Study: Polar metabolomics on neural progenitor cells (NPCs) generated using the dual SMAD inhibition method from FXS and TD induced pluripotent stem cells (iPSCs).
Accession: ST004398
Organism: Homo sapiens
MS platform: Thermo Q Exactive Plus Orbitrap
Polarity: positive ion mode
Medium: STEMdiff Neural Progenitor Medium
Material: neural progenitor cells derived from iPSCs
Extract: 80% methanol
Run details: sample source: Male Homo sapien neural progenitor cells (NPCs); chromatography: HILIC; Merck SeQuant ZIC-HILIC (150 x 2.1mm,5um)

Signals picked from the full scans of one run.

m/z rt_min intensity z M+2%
79.715 2.20 5.4e5 - -
89.387 2.20 4.8e5 - -
936.565 2.20 4.5e5 2 -
514.323 2.20 4.2e5 - -
754.573 2.20 4.1e5 - -
564.359 2.20 3.6e5 - -
84.606 2.20 3.5e5 - -
653.414 2.20 3.1e5 - -
91.888 2.20 3.0e5 - -
595.698 2.20 2.4e5 - -
570.360 2.20 2.0e5 - -
751.948 2.22 6.3e5 2 -
566.012 2.22 6.2e5 3 -
77.269 2.22 6.0e5 - -
729.934 2.22 6.0e5 2 -
482.307 2.22 5.6e5 2 -
72.377 2.22 5.1e5 - -
674.886 2.22 5.1e5 2 -
504.320 2.22 4.8e5 - -
77.156 2.22 4.1e5 - -
748.912 2.22 4.0e5 - -
79.602 2.22 3.6e5 - -
439.609 2.22 3.6e5 - -
796.477 2.22 3.2e5 - -
580.687 2.22 2.9e5 3 -
87.052 2.22 2.4e5 - -
478.293 2.25 6.3e5 - -
608.383 2.25 6.1e5 - -
74.711 2.25 5.9e5 - -
72.265 2.25 5.6e5 - -
74.823 2.25 5.3e5 - -
560.328 2.25 4.4e5 - -
674.749 2.25 4.0e5 - -
438.280 2.25 3.8e5 - -
179.107 2.25 3.6e5 - -
548.346 2.25 3.5e5 - -
89.443 2.25 3.4e5 - -
746.567 2.25 3.3e5 - -
685.408 2.25 2.6e5 - -
756.588 2.25 2.6e5 - -
298.347 2.25 2.4e5 - -
460.293 2.27 6.7e5 - -
520.333 2.27 6.1e5 - -
696.900 2.27 5.8e5 - -
509.803 2.27 5.5e5 - -
652.873 2.27 4.3e5 - -
72.321 2.27 3.0e5 - -
552.004 2.27 2.7e5 - -
702.543 2.29 4.4e5 - -
180.102 2.29 2.6e5 - -
84.607 2.29 2.6e5 - -
487.790 2.32 5.6e5 - -
686.411 2.32 4.9e5 - -
783.145 2.32 3.8e5 - -
797.822 2.32 3.8e5 3 -
753.795 2.32 3.3e5 3 -
682.873 2.32 2.9e5 - -
666.078 2.32 2.7e5 - -
783.815 2.32 2.6e5 - -
704.886 2.32 2.5e5 - -
261.110 2.34 6.7e5 - -
430.265 2.34 5.5e5 - -
739.119 2.34 5.4e5 - -
709.768 2.34 4.3e5 3 -
724.445 2.34 3.7e5 3 -
768.471 2.34 3.3e5 3 -
630.860 2.34 2.8e5 - -
161.096 2.34 2.0e5 - -
695.093 2.36 4.4e5 - -
693.749 2.36 3.5e5 - -
313.321 2.36 3.2e5 - -
813.683 2.36 2.5e5 - -
172.133 2.36 2.1e5 - -
89.060 2.36 2.1e5 - -
133.086 2.39 4.0e5 - -
212.164 2.39 2.8e5 - -
327.201 2.39 2.4e5 - -
155.070 2.39 1.7e5 - -
370.225 2.41 4.0e5 - -
219.113 2.41 3.5e5 - -
281.138 2.43 6.1e5 - -
283.175 2.43 6.1e5 - -
342.171 2.43 5.5e5 - -
85.029 2.43 5.1e5 - -
302.196 2.43 4.8e5 - -
196.097 2.43 4.6e5 - -
275.142 2.43 3.9e5 - -
132.081 2.43 3.5e5 - -
256.175 2.43 3.4e5 - -
578.338 2.43 3.0e5 - -
118.065 2.43 2.2e5 - -
402.233 2.46 5.8e5 - -
490.286 2.46 5.7e5 - -
176.107 2.46 5.6e5 - -
446.260 2.46 5.5e5 - -
402.212 2.46 5.2e5 - -
105.070 2.46 4.9e5 - -
534.313 2.46 4.7e5 - -
315.144 2.46 2.5e5 - -
474.415 2.46 2.3e5 - -
